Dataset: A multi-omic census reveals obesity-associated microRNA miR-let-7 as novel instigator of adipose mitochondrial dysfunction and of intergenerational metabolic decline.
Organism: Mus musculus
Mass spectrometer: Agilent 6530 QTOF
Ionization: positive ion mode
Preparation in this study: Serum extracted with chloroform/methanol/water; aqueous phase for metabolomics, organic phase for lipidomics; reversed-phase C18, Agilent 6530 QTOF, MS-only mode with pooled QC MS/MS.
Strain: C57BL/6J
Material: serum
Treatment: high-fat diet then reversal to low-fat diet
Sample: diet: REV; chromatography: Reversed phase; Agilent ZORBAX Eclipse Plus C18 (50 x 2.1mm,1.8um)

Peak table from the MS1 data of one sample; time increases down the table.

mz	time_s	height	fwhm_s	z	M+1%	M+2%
114.067	576	1.4e3	11	-	-	-
288.895	576	8.6e2	4	-	-	-
291.888	576	2.0e3	2	-	-	-
214.917	576	1.3e3	5	-	-	-
152.946	576	1.0e3	5	-	-	-
149.952	576	8.4e2	4	-	-	-
270.917	577	7.2e2	6	-	-	-
230.890	577	2.8e3	7	-	-	-
289.891	577	2.3e3	7	-	-	-
181.988	577	1.9e3	6	-	-	-
89.010	577	1.0e3	7	-	-	-
227.123	577	9.4e2	2	-	-	-
140.962	577	2.9e3	10	-	-	-
248.864	577	7.0e2	8	-	-	-
152.950	578	7.3e2	5	-	-	-
153.957	578	7.3e2	5	-	-	-
190.981	578	9.9e2	3	-	-	-
195.994	579	2.3e3	19	-	-	-
133.973	579	1.2e3	10	-	-	-
151.950	579	9.5e2	7	-	-	-
178.990	579	7.4e2	13	-	-	-
417.849	580	1.0e3	5	-	-	-
89.609	580	7.2e2	3	-	-	-
288.895	580	1.5e3	6	-	-	-
190.979	580	8.9e2	6	-	-	-
101.962	581	8.6e2	10	-	-	-
178.995	581	6.9e2	4	-	-	-
139.964	581	4.2e3	16	-	-	-
285.895	581	2.0e3	8	-	-	-
183.094	581	1.7e3	6	-	-	-
286.892	582	9.9e2	2	-	-	-
142.963	582	3.7e3	17	-	-	-
149.952	582	1.5e3	8	-	-	-
100.932	582	1.2e3	9	-	-	-
87.510	582	8.9e2	8	-	-	-
246.863	582	4.2e3	7	-	-	-
142.054	583	2.8e3	5	-	-	-
55.935	583	9.3e2	9	-	-	-
318.795	583	7.2e2	6	-	-	-
180.990	583	2.5e3	9	-	-	-
109.946	583	2.1e3	17	-	-	-
159.968	583	1.7e3	19	-	-	-
56.943	583	1.7e3	9	-	-	-
95.970	583	9.5e2	4	-	-	-
363.791	583	7.5e2	3	-	-	-
68.994	583	3.1e3	17	-	-	-
286.896	583	8.8e2	3	-	-	-
364.797	583	7.9e2	4	-	-	-
124.964	583	6.8e2	6	-	-	-
328.915	584	1.7e3	7	-	-	-
258.885	584	1.6e3	4	-	-	-
200.994	584	1.3e3	7	-	-	-
130.009	584	7.4e2	3	-	-	-
149.986	584	2.4e3	9	-	-	-
88.510	584	2.0e3	15	-	-	-
304.894	584	1.1e3	6	-	-	-
183.129	585	9.3e2	3	-	-	-
259.892	585	7.6e2	4	-	-	-
279.857	586	9.3e2	3	-	-	-
117.933	586	8.2e2	2	-	-	-
277.861	586	2.8e3	3	-	-	-
90.904	586	1.4e3	3	-	-	-
308.860	586	1.3e3	2	-	-	-
121.172	586	9.8e2	6	-	-	-
118.910	586	8.5e2	2	-	-	-
89.610	586	7.0e2	10	-	-	-
318.886	586	1.7e3	3	-	-	-
121.136	587	1.7e3	3	-	-	-
145.972	587	7.4e2	5	-	-	-
282.912	588	1.7e3	4	-	-	-
101.075	588	1.5e3	3	-	-	-
95.952	588	7.7e2	2	-	-	-
171.990	588	7.5e2	6	-	-	-
197.984	588	7.1e2	3	-	-	-
241.885	588	2.1e3	3	-	-	-
180.990	588	1.9e3	11	-	-	-
299.911	588	1.1e3	5	-	-	-
127.457	588	9.3e2	4	-	-	-
147.977	588	8.4e2	2	-	-	-
201.980	588	1.0e3	3	-	-	-
258.886	589	1.7e3	8	-	-	-
174.952	589	1.3e3	3	-	-	-
282.909	589	1.5e3	5	-	-	-
142.051	589	2.3e3	4	-	-	-
108.962	589	2.1e3	15	-	-	-
181.989	589	1.1e3	5	-	-	-
247.944	590	1.2e3	9	-	-	-
289.892	590	7.1e2	4	-	-	-
83.942	590	6.9e2	6	-	-	-
223.988	590	1.5e3	5	-	-	-
250.973	590	7.8e2	2	-	-	-
190.978	590	7.1e2	5	-	-	-
199.983	590	2.0e3	4	-	-	-
200.995	590	1.0e3	4	-	-	-
111.019	590	9.8e2	5	-	-	-
328.917	590	9.7e2	7	-	-	-
259.890	590	8.6e2	5	-	-	-
90.008	591	3.1e3	18	-	-	-
143.960	591	2.0e3	6	-	-	-
117.934	591	8.6e2	2	-	-	-
149.987	591	2.9e3	9	-	-	-
89.009	591	9.2e2	4	-	-	-
151.949	591	9.1e2	9	-	-	-
100.936	592	1.2e3	5	-	-	-
95.967	592	7.6e2	2	-	-	-
271.913	592	1.1e3	2	-	-	-
137.964	592	7.2e2	24	-	-	-
200.990	593	9.8e2	10	-	-	-
126.968	593	7.5e2	2	-	-	-
178.121	593	8.4e2	7	-	-	-
117.937	593	7.5e2	2	-	-	-
304.891	595	1.0e3	6	-	-	-
149.952	595	1.1e3	6	-	-	-
199.987	596	1.3e3	3	-	-	-
223.990	597	1.4e3	5	-	-	-
172.956	597	8.6e2	3	-	-	-
183.092	597	8.1e2	3	-	-	-
230.894	598	7.2e2	4	-	-	-
